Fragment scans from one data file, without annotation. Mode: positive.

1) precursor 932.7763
932.7734:100 100.1126:22 329.2410:3 226.9529:2 612.3076:2 661.7739:2 304.9934:2 863.8938:2 602.5080:1 797.8268:1 624.4987:1 629.5446:1 887.7228:1 652.5302:1 864.6581:1 872.6682:1 534.8769:1 796.7502:1 796.7887:1 626.5250:1 227.0477:1

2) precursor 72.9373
72.9371:100 45.0333:56 55.9345:44 44.0499:41 41.0388:33 44.9967:14 44.3988:3 45.1456:2 44.0706:1 42.0344:1 41.0598:1 41.0690:1 45.0593:1

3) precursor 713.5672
713.5753:100 46.0644:22 219.1240:20 657.3116:16 226.9483:16 288.9219:14 374.8802:13 599.4951:10 629.1664:10 345.2393:10 509.8899:9 336.9210:7 633.4572:7 562.8688:4 645.9821:3 663.4760:2

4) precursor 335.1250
335.1223:100 196.8805:42 279.0583:27 90.9776:19 126.0967:15 210.1426:13 305.0359:12 228.9054:11 258.9243:10 305.2654:3 196.9393:2 279.1307:1

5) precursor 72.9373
72.9373:100 45.0335:78 55.9343:71 43.0175:20 70.0642:18 44.9969:13 41.0381:8 44.0483:3 45.0591:2 46.0639:2 55.9675:1

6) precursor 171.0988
94.9746:100 70.9502:84 97.9386:75 53.9372:61 86.0595:55 93.9724:46 43.0533:37 86.9446:35 67.9349:21 95.9682:14 95.0088:7

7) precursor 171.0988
128.0625:100 85.9440:58 93.9656:46 114.0450:43 52.9458:43 72.9357:38 98.9612:11 110.9417:9 41.0389:8

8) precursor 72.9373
72.9366:100 55.9346:65 45.0339:51 43.0545:35 41.0392:33 45.0515:11 43.0189:8 43.4843:3 43.0736:2 45.0707:2 45.2542:2 55.9623:2 44.3777:2

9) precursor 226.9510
90.9762:100 167.0190:25 77.0394:10 57.0335:9 197.0266:6 83.0838:6 135.0530:5 169.0768:3 92.9868:2 91.0151:1

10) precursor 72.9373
72.9372:100 44.0498:71 45.0347:71 55.9347:52 43.0192:29 57.0582:16 42.0334:13 46.0660:5 44.3171:2

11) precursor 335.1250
335.1245:100 127.1115:27 228.9067:17 333.1501:15 264.0225:8 247.1666:6 318.8900:4 117.9589:4 127.1343:4 221.0630:2

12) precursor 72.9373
55.9348:100 45.0338:82 72.9367:56 41.0384:24 43.0171:11 56.9345:10 58.0649:8 57.0508:7 58.0426:5 46.0657:5 55.9624:3

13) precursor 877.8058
578.5212:100 577.5166:47 604.5350:46 877.8011:35 603.5324:25 605.5410:7 579.5242:5 809.5798:5 768.8777:3 226.9477:2 203.1129:2 69.0693:2 266.2515:2 776.0016:2 862.9079:2 112.1231:2 595.8367:2 860.7800:2 577.9922:1 265.2509:1 90.9763:1 695.8077:1 756.4730:1 810.6025:1 810.6426:1 632.5447:1 768.9615:1 414.8547:1 578.8137:1 808.5620:1 579.8279:1

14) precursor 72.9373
55.9343:100 72.9365:99 45.0345:86 44.0501:64 41.0391:33 42.0340:28 43.0182:24 44.0129:11 55.0534:4 44.0749:3 44.3315:2 65.1768:2 45.0655:2 45.6001:1

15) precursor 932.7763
932.7740:100 74.0963:30 312.1074:6 257.2451:5 226.9512:5 75.1000:4 100.1103:4 893.5537:2 728.8124:2 895.1431:1 578.4799:1 654.5411:1 377.7765:1 660.7555:1 661.8376:1 729.8976:1 898.5458:1 414.8752:1 324.9679:1 649.5048:1 592.8361:1 644.8425:1 278.8899:1

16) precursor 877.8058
578.5209:100 604.5353:59 877.8011:56 577.5173:55 603.5348:25 605.5402:8 579.5256:7 860.7749:5 809.5839:2 93.0692:2 151.1456:2 55.0518:2 83.0849:1 239.2363:1 265.2543:1 546.0224:1 339.2862:1 803.5979:1 785.4291:1 226.9454:1 703.1874:1 95.0845:1 46.0658:1 266.2527:1

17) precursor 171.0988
86.0951:100 97.9449:93 70.9399:59 69.0340:35 51.9380:30 69.0683:28 92.0508:22 71.0818:16 55.9364:11 69.0476:10 69.0772:8 97.9808:5 86.0604:2

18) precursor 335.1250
335.1237:100 229.1128:60 258.9948:33 91.0461:18 163.1128:17 289.1353:16 64.9787:9 228.9040:7 215.1260:6 229.1806:2

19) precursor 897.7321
897.7291:100 261.1105:1 543.8384:1 865.0757:1

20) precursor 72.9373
45.0339:100 72.9362:87 55.9347:82 44.0498:57 41.0387:43 43.0182:38 44.9976:13 41.0258:13 54.9480:11 58.0582:10 56.0500:10 44.0137:5 43.0536:4 44.3872:3 46.1749:2

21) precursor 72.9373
55.9348:100 72.9368:98 45.0349:52 43.0183:12 43.0382:12 41.0385:7 41.2455:4 42.0351:3 55.9627:2 45.5101:2 45.0611:1

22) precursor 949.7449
881.7523:100 882.7553:22 90.0904:14 545.4151:3 745.8114:3 882.5060:2 882.3480:2 402.2230:2 882.6826:2 405.9125:2 625.5191:1 90.9761:1 881.9451:1 913.7062:1 856.5930:1 883.9182:1 904.6372:1 882.1153:1

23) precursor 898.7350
898.7333:100 883.5497:1 852.9219:1 250.0536:1 831.0367:1

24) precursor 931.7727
931.7701:100 74.0964:65 100.1130:5 625.4719:3 625.5128:3 647.4901:3 462.3674:3 660.8029:2 72.0806:2 524.8201:1 249.2587:1 71.0616:1

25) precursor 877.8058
578.5211:100 604.5364:54 577.5176:48 877.8029:47 603.5331:22 579.5242:8 860.7811:3 605.5377:3 265.2527:2 81.0697:1

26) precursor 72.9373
55.9348:100 72.9369:84 45.0339:19 43.0182:15 44.0499:10 43.0534:3 68.4916:2 44.1791:2 45.1502:1

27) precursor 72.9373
72.9373:100 55.9345:92 41.0387:24 45.0341:17 45.0458:13 55.0550:10 58.0662:9 71.0486:9 44.0496:5 56.5650:2

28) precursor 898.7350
898.7327:100 363.9301:1 577.5129:1 828.4675:1 625.5093:1

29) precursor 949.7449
881.7547:100 882.7568:21 90.0917:10 336.9190:5 226.9509:4 949.7457:4 881.8660:3 603.3041:3 577.5120:2 882.8849:2 621.3967:2 584.9946:2 862.4937:1 745.9644:1 576.3671:1 842.6656:1 286.2290:1

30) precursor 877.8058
578.5208:100 604.5369:55 577.5179:49 877.8043:48 603.5343:22 579.5249:7 605.5421:4 860.7735:3 109.1004:1 576.5008:1 95.0848:1 265.2497:1 313.2722:1

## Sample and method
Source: Homo sapiens
Instrument: 6545 Q-TOF LC/MS
Dataset: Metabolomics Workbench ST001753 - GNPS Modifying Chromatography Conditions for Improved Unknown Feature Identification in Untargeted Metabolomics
